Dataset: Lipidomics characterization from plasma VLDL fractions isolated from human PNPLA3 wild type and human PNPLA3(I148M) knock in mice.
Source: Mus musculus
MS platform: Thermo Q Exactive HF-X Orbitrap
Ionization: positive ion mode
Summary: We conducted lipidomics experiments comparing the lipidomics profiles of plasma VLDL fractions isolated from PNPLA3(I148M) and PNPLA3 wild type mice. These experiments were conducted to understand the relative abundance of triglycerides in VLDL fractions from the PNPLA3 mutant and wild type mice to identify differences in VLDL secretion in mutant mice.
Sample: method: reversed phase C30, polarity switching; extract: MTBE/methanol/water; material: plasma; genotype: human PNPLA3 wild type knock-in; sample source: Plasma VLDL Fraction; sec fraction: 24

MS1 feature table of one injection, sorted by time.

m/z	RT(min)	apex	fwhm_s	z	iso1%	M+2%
485.468	3.18	1.4e5	13	1	39	-
312.326	3.20	3.3e5	9	1	22	-
270.315	3.21	2.0e5	18	-	-	-
380.947	3.29	1.3e5	172	-	-	-
454.293	3.30	1.5e5	10	-	-	-
286.310	3.35	2.0e5	15	-	-	-
469.314	3.37	3.4e5	11	1	25	-
652.418	3.37	2.3e5	9	1	32	-
720.525	3.37	1.6e5	7	-	-	-
268.300	3.38	4.8e5	8	1	23	-
285.298	3.40	2.9e5	169	-	-	-
676.500	3.40	2.7e5	7	1	41	-
529.362	3.40	2.1e5	10	-	-	-
242.248	3.40	1.8e5	8	-	-	-
594.377	3.41	1.9e5	21	1	41	-
632.473	3.46	4.2e5	10	1	40	-
297.240	3.47	2.8e5	10	-	-	-
292.284	3.47	1.3e5	9	-	-	-
486.346	3.50	1.8e5	7	-	-	-
415.426	3.56	5.5e5	11	1	28	-
270.279	3.56	1.3e5	10	-	-	-
420.332	3.58	4.0e5	13	1	22	-
425.287	3.58	3.9e5	14	1	23	-
684.445	3.61	6.4e5	10	1	35	-
439.342	3.64	3.3e5	8	1	30	-
461.324	3.64	1.7e5	8	1	32	-
637.306	3.67	3.2e5	13	1	41	-
352.284	3.67	1.5e5	8	-	-	-
417.297	3.70	4.3e5	9	1	28	-
395.315	3.70	1.5e5	7	-	-	-
482.361	3.85	2.0e5	11	1	33	-
510.356	3.98	5.6e5	11	1	25	-
666.434	4.15	1.9e5	11	1	29	-
300.290	4.21	2.2e5	10	-	-	-
312.362	4.24	6.2e5	11	1	22	-
407.255	4.24	1.6e5	10	-	-	-
299.258	4.25	1.3e5	14	-	-	-
368.425	4.32	1.8e5	37	1	33	-
371.101	4.34	1.7e5	22	1	37	-
554.176	4.35	3.0e5	20	1	51	30
314.342	4.46	2.9e5	9	1	26	-
374.363	4.61	2.6e5	10	1	23	-
650.439	4.71	6.0e5	21	-	-	-
270.315	4.76	1.9e5	7	-	-	-
651.443	4.77	2.4e5	21	-	-	-
546.353	4.93	4.4e5	10	1	28	-
524.418	4.95	1.6e5	11	-	-	-
325.271	5.01	3.9e5	9	1	18	-
550.387	5.05	2.6e5	11	1	33	-
482.324	5.14	1.9e5	10	-	-	-
364.342	5.22	2.5e5	171	1	27	-
383.444	5.50	4.5e5	89	-	-	-
431.384	5.63	2.9e5	13	1	26	-
226.180	5.65	7.0e5	14	1	10	-
474.390	5.65	3.6e5	15	1	26	-
430.364	5.65	3.1e5	12	-	-	-
209.154	5.65	2.8e5	20	-	-	-
538.387	6.05	3.2e5	12	1	28	-
520.421	6.05	1.5e5	7	-	-	-
628.195	6.11	3.5e5	16	1	57	45
339.287	6.12	1.5e5	9	-	-	-
466.411	6.12	1.3e5	12	-	-	-
476.395	6.15	1.4e5	8	-	-	-
328.321	6.38	2.6e5	9	-	-	-
406.329	6.54	4.1e5	111	-	-	-
223.070	6.54	3.4e5	7	-	-	-
277.069	6.54	2.2e5	20	-	-	-
717.613	6.56	1.7e5	35	-	-	-
225.065	6.56	1.3e5	10	-	-	-
776.573	6.61	1.9e5	48	-	-	-
732.547	6.63	2.6e5	50	-	-	-
585.477	6.63	2.5e5	197	-	-	-
678.471	6.70	3.7e5	14	1	37	-
541.451	6.72	2.8e5	191	-	-	-
760.578	6.72	2.1e5	200	-	-	-
804.605	6.72	1.4e5	64	-	-	-
703.541	6.73	2.8e5	52	-	-	-
644.495	6.76	4.9e5	294	-	-	-
717.556	6.76	1.5e5	67	-	-	-
746.563	6.79	4.4e5	64	-	-	-
392.373	6.79	1.6e5	10	-	-	-
384.347	6.81	3.1e5	123	-	-	-
529.325	6.82	1.5e5	10	-	-	-
454.293	6.84	4.8e5	9	1	36	-
436.342	6.84	3.2e5	8	-	-	-
479.348	6.84	2.5e5	11	1	36	-
803.544	6.84	2.0e5	7	-	-	-
429.240	6.85	2.4e5	9	-	-	-
747.566	6.85	2.3e5	51	-	-	-
279.158	6.85	1.4e5	197	-	-	-
688.521	6.87	3.7e5	270	-	-	-
395.356	6.88	2.4e5	117	-	-	-
601.472	6.88	2.2e5	59	-	-	-
791.592	6.90	1.5e5	60	-	-	-
328.284	6.91	1.3e5	100	-	-	-
689.524	6.92	1.5e5	63	-	-	-
600.468	6.94	6.1e5	262	-	-	-
497.424	6.94	2.5e5	87	-	-	-
673.530	6.94	1.9e5	73	-	-	-
233.154	6.94	1.3e5	504	-	-	-
371.315	6.95	6.7e5	6	1	28	-
388.342	6.95	4.2e5	5	-	-	-
615.488	6.95	4.1e5	234	1	27	-
369.298	6.95	1.4e5	74	-	-	-
452.395	6.97	6.7e5	225	-	-	-
336.311	6.97	3.4e5	429	-	-	-
629.503	6.97	2.3e5	77	-	-	-
336.326	6.97	2.2e5	114	-	-	-
363.310	7.00	1.8e5	58	-	-	-
702.537	7.01	6.8e5	227	-	-	-
628.500	7.01	6.4e5	198	-	-	-
672.526	7.01	4.7e5	205	-	-	-
716.552	7.01	4.1e5	75	-	-	-
659.514	7.01	3.3e5	232	-	-	-
645.498	7.01	2.2e5	47	-	-	-
834.615	7.01	1.9e5	44	-	-	-
425.367	7.01	1.8e5	109	-	-	-
487.361	7.01	1.4e5	46	-	-	-
351.330	7.03	1.8e5	68	-	-	-
319.284	7.03	1.6e5	92	-	-	-
312.326	7.04	1.8e5	5	-	-	-
552.403	7.06	4.0e5	9	1	37	-
364.305	7.06	1.3e5	163	-	-	-
790.589	7.07	2.9e5	56	-	-	-
666.602	7.19	1.7e5	42	-	-	-
745.657	7.21	6.0e5	47	-	-	-
791.689	7.21	1.9e5	44	-	-	-
740.578	7.22	2.1e5	45	-	-	-
420.368	7.22	1.9e5	108	-	-	-
408.332	7.22	1.4e5	93	-	-	-
392.373	7.22	1.3e5	7	-	-	-
722.589	7.24	3.4e5	48	-	-	-
376.318	7.24	2.7e5	152	-	-	-
760.667	7.24	2.4e5	47	-	-	-
450.415	7.25	1.4e5	9	-	-	-
665.597	7.28	3.3e5	46	-	-	-
684.660	7.28	1.5e5	30	-	-	-
721.586	7.30	7.2e5	46	-	-	-
679.635	7.30	2.8e5	44	-	-	-
478.410	7.30	1.3e5	94	-	-	-
790.686	7.31	6.3e5	45	-	-	-
747.683	7.31	3.0e5	46	1	24	-
684.612	7.31	2.4e5	45	-	-	-
761.693	7.31	2.2e5	38	-	-	-
759.673	7.31	1.9e5	33	-	-	-
701.691	7.31	1.3e5	40	-	-	-
875.756	7.34	1.5e5	37	-	-	-
746.677	7.36	4.7e5	45	-	-	-
353.302	7.37	2.0e5	6	-	-	-
716.630	7.37	1.6e5	97	-	-	-
760.696	7.37	1.3e5	59	-	-	-
683.609	7.38	4.3e5	39	-	-	-
725.688	7.38	3.1e5	40	1	37	-
680.638	7.38	1.6e5	67	-	-	-
702.214	7.40	4.8e5	8	1	63	54
769.714	7.41	1.9e5	29	-	-	-
453.398	7.53	2.1e5	85	-	-	-
436.358	7.56	4.9e5	166	1	39	-
720.653	7.58	1.3e5	46	-	-	-
739.574	7.59	3.8e5	46	-	-	-
407.334	7.59	1.3e5	67	-	-	-
266.173	7.61	1.5e5	151	-	-	-
409.312	7.65	2.3e5	123	-	-	-
508.457	7.66	1.6e5	9	-	-	-
492.403	7.68	1.8e5	22	-	-	-
470.420	7.71	2.5e5	19	-	-	-
270.243	7.75	2.0e5	109	-	-	-
419.315	7.90	1.6e5	63	-	-	-
240.145	8.05	1.6e5	350	-	-	-
339.345	8.06	4.1e5	147	-	-	-
423.345	8.11	2.3e5	145	-	-	-
215.079	8.18	2.3e5	322	-	-	-
360.323	8.20	5.1e5	102	1	23	-
312.326	8.27	4.4e5	7	1	22	-
729.651	8.39	6.0e5	27	1	53	-
458.339	8.39	1.3e5	24	-	-	-
751.633	8.40	3.3e5	19	1	62	-
441.298	8.40	2.0e5	58	-	-	-
225.065	8.40	1.7e5	10	-	-	-
443.183	8.40	1.7e5	259	-	-	-
223.070	8.42	3.9e5	9	-	-	-
731.662	8.43	2.0e5	27	-	-	-
374.303	8.43	1.6e5	245	-	-	-
709.682	8.45	2.1e5	24	1	45	-
344.176	8.45	1.6e5	169	-	-	-
786.685	8.45	1.3e5	17	-	-	-
288.922	8.48	2.0e5	285	-	-	-
776.233	8.61	3.7e5	8	1	77	54
755.561	8.83	4.0e5	8	1	53	-
480.278	8.83	2.5e5	7	-	-	-
498.289	8.84	1.9e5	8	-	-	-
580.434	8.92	1.9e5	10	-	-	-
356.909	9.34	1.4e5	276	-	-	-
512.504	9.51	1.7e5	63	-	-	-
207.085	9.51	1.4e5	282	-	-	-
340.358	9.65	2.5e5	7	-	-	-
447.345	9.66	1.7e5	62	-	-	-
466.535	9.68	5.2e5	7	1	41	-
786.632	9.68	1.9e5	8	1	40	-
850.252	9.84	2.1e5	9	-	-	-
851.252	9.85	2.0e5	7	1	82	-
854.555	9.91	2.3e5	27	1	60	-
395.350	10.00	4.0e5	82	1	19	-
322.253	10.13	2.0e5	32	-	-	-
786.632	10.13	2.0e5	9	1	49	-
639.583	10.16	1.8e5	39	-	-	-
205.129	10.22	4.5e5	405	-	-	-
745.657	10.25	4.0e5	49	-	-	-
674.620	10.27	3.5e5	41	-	-	-
680.578	10.28	7.0e5	43	-	-	-
255.106	10.29	4.2e5	220	-	-	-
675.623	10.31	1.7e5	34	-	-	-
637.625	10.34	6.5e5	36	-	-	-
659.604	10.34	6.1e5	39	-	-	-
675.544	10.34	3.5e5	9	1	43	-
681.582	10.34	2.0e5	36	-	-	-
746.660	10.37	1.8e5	45	-	-	-
660.609	10.41	2.3e5	34	-	-	-
778.539	10.41	2.1e5	11	1	46	-
638.628	10.43	3.0e5	35	-	-	-
830.555	10.43	2.6e5	11	1	58	-
780.554	10.50	6.9e5	11	1	54	16
807.558	10.55	3.1e5	21	-	-	-
329.193	10.56	1.8e5	204	-	-	-
531.408	10.59	3.2e5	7	-	-	-
553.390	10.59	1.9e5	8	-	-	-
493.473	10.63	6.1e5	283	-	-	-
854.570	10.63	6.0e5	10	1	56	22
207.124	10.69	2.7e5	391	-	-	-
806.556	10.74	6.9e5	22	-	-	-
494.476	10.74	2.3e5	213	-	-	-
683.609	10.75	6.9e5	40	-	-	-
705.591	10.77	3.5e5	35	1	57	-
754.539	10.84	2.2e5	10	1	50	-
210.160	10.84	1.4e5	202	-	-	-
874.557	10.87	2.2e5	9	-	-	-
684.612	10.88	3.3e5	48	-	-	-
832.575	11.02	3.8e5	11	-	-	-
608.465	11.02	2.4e5	13	1	58	-
774.564	11.03	1.7e5	10	-	-	-
663.640	11.06	1.5e5	36	-	-	-
924.271	11.08	1.9e5	7	1	80	67
279.181	11.15	1.3e5	227	-	-	-
457.277	11.28	1.6e5	167	-	-	-
309.203	11.28	1.4e5	260	-	-	-
213.171	11.28	1.3e5	225	-	-	-
792.554	11.30	5.1e5	10	1	55	-
253.166	11.31	7.0e5	388	-	-	-
804.555	11.31	5.4e5	11	1	56	-
213.109	11.31	2.6e5	339	-	-	-
307.249	11.31	1.4e5	142	-	-	-
255.075	11.31	1.3e5	97	-	-	-
231.120	11.37	1.4e5	274	-	-	-
297.122	11.39	1.6e5	191	-	-	-
252.145	11.39	1.6e5	325	-	-	-
256.087	11.39	1.3e5	7	-	-	-
280.097	11.39	1.3e5	17	-	-	-
338.217	11.39	1.3e5	76	-	-	-
268.176	11.40	1.7e5	287	-	-	-
287.146	11.40	1.4e5	85	-	-	-
818.570	11.43	2.0e5	15	1	53	-
719.571	11.47	3.0e5	9	1	44	-
540.535	11.47	1.8e5	34	-	-	-
876.560	11.49	4.4e5	7	1	59	-
599.504	11.49	2.3e5	5	-	-	-
258.156	11.49	1.4e5	228	-	-	-
249.171	11.50	1.4e5	277	-	-	-
226.130	11.52	1.3e5	327	-	-	-
243.156	11.53	2.0e5	312	-	-	-
350.298	11.56	1.7e5	187	-	-	-
210.179	11.56	1.6e5	169	-	-	-
437.361	11.56	1.6e5	104	-	-	-
244.140	11.56	1.4e5	192	-	-	-
393.339	11.58	4.2e5	4	-	-	-
277.238	11.58	2.1e5	262	-	-	-
462.324	11.58	2.0e5	4	-	-	-
902.576	11.61	3.2e5	8	1	51	-
227.187	11.61	2.2e5	216	-	-	-
328.254	11.62	2.7e5	155	-	-	-
369.298	11.62	1.8e5	70	-	-	-
517.257	11.62	1.3e5	103	-	-	-
852.561	11.65	1.7e5	6	-	-	-
257.136	11.65	1.6e5	106	-	-	-
313.198	11.65	1.5e5	182	-	-	-
241.070	11.65	1.3e5	205	-	-	-
310.235	11.65	1.3e5	275	-	-	-
235.130	11.68	1.9e5	297	-	-	-
768.554	11.70	5.3e5	10	1	50	-
245.172	11.72	1.5e5	166	-	-	-
341.266	11.75	2.3e5	194	-	-	-
833.589	11.75	1.6e5	11	-	-	-
273.167	11.78	5.4e5	389	-	-	-
415.303	11.78	1.7e5	72	-	-	-
508.582	11.78	1.4e5	10	-	-	-
337.234	11.78	1.3e5	274	-	-	-
255.218	11.80	1.4e5	229	-	-	-
297.203	11.81	1.6e5	190	-	-	-
405.125	11.81	1.4e5	216	-	-	-
209.101	11.83	6.1e5	213	-	-	-
567.492	11.83	1.3e5	63	-	-	-
355.282	11.84	4.6e5	169	-	-	-
794.570	11.84	2.8e5	15	1	60	-
248.124	11.86	1.5e5	156	-	-	-
212.159	11.87	1.8e5	245	-	-	-
254.161	11.87	1.3e5	348	-	-	-
276.107	11.89	1.9e5	231	-	-	-
224.150	11.89	1.3e5	324	-	-	-
399.308	11.93	2.4e5	120	-	-	-
290.234	11.93	1.6e5	171	-	-	-
808.572	11.95	3.6e5	9	-	-	-
226.951	11.96	2.2e5	284	-	-	-
265.239	11.97	1.5e5	282	-	-	-
257.172	11.99	1.6e5	169	-	-	-
429.319	11.99	1.4e5	30	-	-	-
229.105	12.00	1.3e5	22	-	-	-
294.939	12.00	1.3e5	51	-	-	-
847.604	12.02	4.3e5	8	1	48	-
213.196	12.02	3.1e5	161	-	-	-
283.224	12.02	2.0e5	378	-	-	-
570.547	12.03	3.0e5	6	1	46	-
830.575	12.03	1.9e5	7	-	-	-
229.155	12.03	1.9e5	269	-	-	-
381.340	12.05	1.3e5	7	-	-	-
744.701	12.06	3.4e5	20	-	-	-
700.636	12.06	3.1e5	26	-	-	-
308.243	12.06	1.4e5	128	-	-	-
261.131	12.08	2.4e5	53	-	-	-
224.176	12.08	2.2e5	266	-	-	-
325.198	12.08	1.8e5	258	-	-	-
229.166	12.08	1.8e5	54	-	-	-
452.358	12.08	1.3e5	126	-	-	-
542.427	12.08	1.3e5	172	-	-	-
508.582	12.09	3.4e5	8	1	39	-
731.688	12.09	3.3e5	19	-	-	-
758.678	12.09	2.5e5	29	-	-	-
219.145	12.09	2.2e5	91	-	-	-
237.134	12.09	1.8e5	57	-	-	-
295.188	12.09	1.8e5	317	-	-	-
293.172	12.09	1.4e5	198	-	-	-
231.135	12.09	1.3e5	181	-	-	-
415.211	12.11	1.7e5	32	-	-	-
297.167	12.11	1.6e5	26	-	-	-
724.705	12.11	1.5e5	4	-	-	-
265.202	12.11	1.4e5	134	-	-	-
293.270	12.11	1.3e5	190	-	-	-
283.187	12.11	1.3e5	205	-	-	-
800.725	12.12	3.5e5	14	-	-	-
243.109	12.12	1.9e5	244	-	-	-
289.162	12.12	1.5e5	205	-	-	-
673.530	12.12	1.4e5	18	-	-	-
681.580	12.12	1.4e5	7	-	-	-
295.224	12.12	1.3e5	212	-	-	-
709.692	12.14	5.6e5	20	1	50	-
798.720	12.14	4.6e5	24	-	-	-
749.724	12.14	4.0e5	18	-	-	-
269.161	12.14	1.7e5	187	-	-	-
771.695	12.15	3.7e5	18	1	54	-
663.640	12.15	2.5e5	22	1	56	-
791.691	12.15	2.0e5	6	-	-	-
317.157	12.15	1.9e5	14	-	-	-
248.135	12.15	1.6e5	57	-	-	-
214.180	12.15	1.5e5	34	-	-	-
335.219	12.15	1.4e5	12	-	-	-
841.724	12.15	1.4e5	11	-	-	-
860.764	12.17	6.6e5	12	1	35	-
422.762	12.17	5.1e5	16	-	-	-
817.559	12.17	3.3e5	8	2	127	-
858.588	12.17	2.4e5	10	-	-	-
896.540	12.17	2.1e5	9	-	-	-
232.154	12.17	1.9e5	19	-	-	-
281.172	12.17	1.6e5	52	-	-	-
327.178	12.17	1.6e5	43	-	-	-
201.895	12.18	6.2e5	13	-	-	-
388.254	12.18	2.5e5	14	-	-	-
890.522	12.18	2.2e5	7	-	-	-
268.140	12.18	2.0e5	14	-	-	-
666.607	12.18	2.0e5	9	-	-	-
213.098	12.18	1.7e5	28	-	-	-
430.363	12.18	1.7e5	15	-	-	-
201.160	12.18	1.6e5	148	-	-	-
359.167	12.18	1.5e5	177	-	-	-
226.012	12.18	1.5e5	5	-	-	-
787.708	12.20	3.5e5	12	-	-	-
750.725	12.20	3.3e5	16	-	-	-
313.162	12.20	1.8e5	21	-	-	-
751.633	12.20	1.7e5	9	-	-	-
755.678	12.21	6.9e5	12	1	46	29
839.792	12.21	3.2e5	18	-	-	-
226.191	12.21	3.0e5	107	-	-	-
547.399	12.21	2.0e5	5	-	-	-
806.988	12.21	1.9e5	5	-	-	-
294.155	12.21	1.7e5	320	-	-	-
815.716	12.22	3.2e5	19	-	-	-
799.724	12.22	3.1e5	21	-	-	-
350.266	12.22	2.7e5	38	-	-	-
205.145	12.22	2.5e5	179	-	-	-
323.145	12.22	2.4e5	28	-	-	-
725.725	12.22	2.4e5	15	-	-	-
231.094	12.22	2.0e5	204	-	-	-
801.728	12.22	1.7e5	16	-	-	-
